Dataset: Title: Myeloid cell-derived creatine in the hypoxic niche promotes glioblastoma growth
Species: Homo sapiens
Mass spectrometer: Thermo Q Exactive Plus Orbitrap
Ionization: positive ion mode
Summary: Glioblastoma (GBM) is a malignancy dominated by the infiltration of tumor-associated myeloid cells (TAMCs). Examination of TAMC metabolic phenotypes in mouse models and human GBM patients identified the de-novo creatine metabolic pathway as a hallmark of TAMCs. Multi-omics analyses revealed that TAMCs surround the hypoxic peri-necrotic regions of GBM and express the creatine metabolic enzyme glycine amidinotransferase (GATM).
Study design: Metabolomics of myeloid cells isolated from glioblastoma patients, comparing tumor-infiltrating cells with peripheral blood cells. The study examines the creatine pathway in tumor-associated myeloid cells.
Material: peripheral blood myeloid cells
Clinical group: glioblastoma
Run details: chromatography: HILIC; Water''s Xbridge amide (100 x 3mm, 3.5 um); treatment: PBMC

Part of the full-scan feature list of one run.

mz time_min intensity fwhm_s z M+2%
436.319 11.46 3.9e4 10 - -
401.974 11.46 3.5e4 26 - -
378.990 11.49 2.4e5 48 - -
398.975 11.49 1.8e5 64 - -
83.057 11.49 5.1e4 34 - -
504.939 11.49 3.6e4 42 - -
266.866 11.49 2.2e4 50 - -
604.895 11.49 1.5e4 12 - -
436.931 11.52 4.9e4 42 - -
82.042 11.52 2.8e4 72 - -
478.916 11.52 1.8e4 22 - -
223.058 11.56 3.7e4 54 - -
127.123 11.56 2.9e4 34 - -
136.914 11.56 2.5e4 50 - -
480.978 11.56 2.5e4 40 - -
104.107 11.59 1.2e5 8 - -
108.068 11.59 1.1e5 86 - -
238.092 11.59 5.5e4 12 - -
160.116 11.59 2.1e4 26 - -
376.259 11.63 5.3e4 114 - -
105.046 11.63 3.7e4 16 - -
321.130 11.63 2.2e4 24 - -
112.896 11.66 7.7e4 38 - -
690.007 11.66 4.5e4 8 - -
646.043 11.66 4.2e4 8 - -
153.102 11.66 3.4e4 12 - -
247.210 11.66 2.8e4 36 - -
156.138 11.66 2.3e4 46 - -
114.893 11.66 2.3e4 30 - -
230.175 11.66 1.8e4 28 - -
417.948 11.66 1.5e4 20 - -
608.089 11.69 3.9e5 10 1 -
194.118 11.69 3.8e5 62 - -
625.114 11.69 3.5e5 10 1 -
200.023 11.69 2.9e5 44 1 -
160.901 11.69 2.8e5 44 - -
165.051 11.69 2.2e5 22 1 15
630.070 11.69 2.2e5 10 1 -
286.249 11.69 2.1e5 48 1 -
117.113 11.69 1.5e5 40 - -
170.129 11.69 1.5e5 30 - -
150.058 11.69 1.4e5 293 - -
169.134 11.69 1.1e5 20 - -
204.087 11.69 1.1e5 8 - -
652.052 11.69 1.1e5 10 - -
199.039 11.69 1.1e5 26 - -
247.167 11.69 9.6e4 34 - -
246.231 11.69 9.2e4 24 - -
206.077 11.69 8.5e4 54 - -
674.033 11.69 7.9e4 8 - -
156.077 11.69 7.9e4 32 - -
140.002 11.69 7.5e4 52 - -
172.119 11.69 7.3e4 30 - -
155.087 11.69 7.2e4 40 - -
202.886 11.69 6.2e4 54 - -
83.058 11.69 5.4e4 30 - -
178.925 11.69 5.0e4 10 - -
225.072 11.69 5.0e4 62 - -
668.027 11.69 5.0e4 8 - -
166.098 11.69 4.6e4 24 - -
162.899 11.69 4.6e4 20 - -
173.092 11.69 4.5e4 24 - -
176.875 11.69 4.5e4 8 - -
216.171 11.69 4.3e4 70 - -
218.917 11.69 4.2e4 50 - -
187.155 11.69 4.2e4 24 - -
215.223 11.69 4.1e4 40 - -
287.244 11.69 4.1e4 56 - -
208.162 11.69 4.0e4 8 - -
170.118 11.69 3.8e4 32 - -
213.123 11.69 3.7e4 72 - -
445.233 11.69 3.7e4 42 - -
179.994 11.69 3.6e4 26 - -
204.123 11.69 3.6e4 18 - -
182.092 11.69 3.6e4 36 - -
214.836 11.69 3.4e4 10 - -
230.248 11.69 3.4e4 48 - -
89.071 11.69 3.4e4 42 - -
140.082 11.69 3.3e4 38 - -
200.894 11.69 3.3e4 50 - -
183.062 11.69 3.3e4 32 - -
210.134 11.69 3.3e4 36 - -
258.218 11.69 3.2e4 28 - -
277.105 11.69 3.1e4 52 - -
151.087 11.69 3.0e4 36 - -
240.065 11.69 2.9e4 58 - -
184.045 11.69 2.9e4 26 - -
137.107 11.69 2.9e4 58 - -
279.093 11.69 2.9e4 56 - -
121.016 11.69 2.8e4 60 - -
203.183 11.69 2.7e4 18 - -
196.118 11.69 2.7e4 58 - -
278.955 11.69 2.6e4 46 - -
194.873 11.69 2.6e4 40 - -
152.071 11.69 2.6e4 40 - -
195.088 11.69 2.5e4 46 - -
176.092 11.69 2.5e4 22 - -
185.021 11.69 2.4e4 34 - -
162.112 11.69 2.2e4 50 - -
167.093 11.69 2.1e4 30 - -
212.839 11.69 2.0e4 10 - -
258.853 11.69 1.9e4 12 - -
226.048 11.69 1.8e4 12 - -
290.233 11.69 1.8e4 14 - -
174.160 11.69 1.7e4 8 - -
94.930 11.73 5.9e4 46 - -
98.919 11.73 5.0e4 62 - -
133.134 11.73 3.8e4 70 - -
166.107 11.73 3.4e4 38 - -
218.034 11.73 2.9e4 16 - -
412.970 11.73 2.5e4 38 - -
324.158 11.73 2.3e4 42 - -
440.926 11.73 2.3e4 30 - -
137.948 11.73 1.8e4 18 - -
394.964 11.76 7.7e4 32 - -
351.158 11.76 3.0e4 30 - -
208.133 11.76 1.7e4 32 - -
380.989 11.79 1.8e5 48 - -
686.097 11.79 9.2e4 8 - -
414.949 11.79 9.0e4 34 - -
416.946 11.79 5.5e4 34 - -
438.928 11.79 3.6e4 42 - -
389.984 11.79 3.0e4 12 - -
414.966 11.79 3.0e4 22 - -
310.087 11.79 2.7e4 72 - -
424.953 11.79 2.6e4 42 - -
200.165 11.79 2.5e4 42 - -
116.069 11.79 2.5e4 14 - -
494.890 11.79 2.1e4 24 - -
154.097 11.79 2.1e4 28 - -
145.134 11.79 2.0e4 54 - -
146.027 11.79 2.0e4 34 - -
400.306 11.79 1.9e4 34 - -
328.196 11.79 1.2e4 24 - -
124.087 11.83 1.6e5 74 - -
368.002 11.83 9.3e4 12 - -
392.985 11.83 8.5e4 22 - -
379.992 11.83 6.2e4 18 - -
418.945 11.83 5.1e4 22 - -
372.038 11.83 4.5e4 40 - -
130.159 11.83 4.5e4 70 - -
396.963 11.83 4.4e4 26 - -
160.097 11.83 3.8e4 22 - -
708.078 11.83 3.4e4 8 - -
73.076 11.83 3.2e4 50 - -
310.097 11.83 2.4e4 64 - -
100.039 11.83 2.0e4 42 - -
284.170 11.83 1.9e4 14 - -
349.017 11.83 1.4e4 12 - -
505.449 11.83 1.3e4 18 - -
136.940 11.86 1.7e5 68 - -
390.988 11.86 1.1e5 22 - -
225.189 11.86 3.6e4 28 - -
134.118 11.86 2.9e4 66 - -
240.144 11.86 2.2e4 48 - -
258.231 11.86 1.6e4 14 - -
190.107 11.86 1.5e4 16 - -
224.088 11.86 1.3e4 18 - -
392.967 11.89 1.1e5 32 - -
394.983 11.89 5.1e4 30 - -
325.043 11.89 2.8e4 10 - -
302.244 11.89 2.6e4 38 - -
274.238 11.89 2.1e4 42 - -
137.059 11.89 1.7e4 20 - -
139.018 11.89 1.6e4 18 - -
298.186 11.89 1.6e4 14 - -
260.222 11.89 1.6e4 28 - -
153.090 11.93 2.1e5 40 - -
205.947 11.93 2.0e4 8 - -
422.195 11.93 1.9e4 18 - -
139.123 11.93 1.4e4 38 - -
395.292 11.93 1.3e4 26 - -
349.054 11.96 1.3e5 12 1 -
615.153 11.96 1.1e5 10 1 -
180.894 11.96 7.4e4 8 - -
164.921 11.96 6.0e4 10 - -
197.001 11.96 5.1e4 12 - -
371.036 11.96 4.2e4 10 - -
257.933 11.96 4.1e4 8 - -
61.048 11.96 1.8e4 52 - -
167.090 11.96 1.8e4 24 - -
180.904 11.99 1.4e5 10 - -
142.939 11.99 1.0e5 8 - -
183.965 11.99 8.7e4 10 - -
158.913 11.99 8.6e4 10 - -
262.898 11.99 5.9e4 8 - -
199.939 11.99 3.2e4 8 - -
122.071 11.99 2.9e4 28 - -
284.878 11.99 2.4e4 10 - -
260.044 11.99 2.3e4 34 - -
174.886 11.99 2.1e4 8 - -
224.991 11.99 2.0e4 8 - -
83.052 11.99 1.3e4 12 - -
164.930 12.03 1.0e5 10 - -
398.840 12.03 5.6e4 6 - -
83.063 12.03 5.3e4 26 - -
278.872 12.03 5.3e4 8 - -
196.878 12.03 4.8e4 16 - -
225.001 12.03 3.2e4 18 - -
346.047 12.03 1.8e4 48 - -
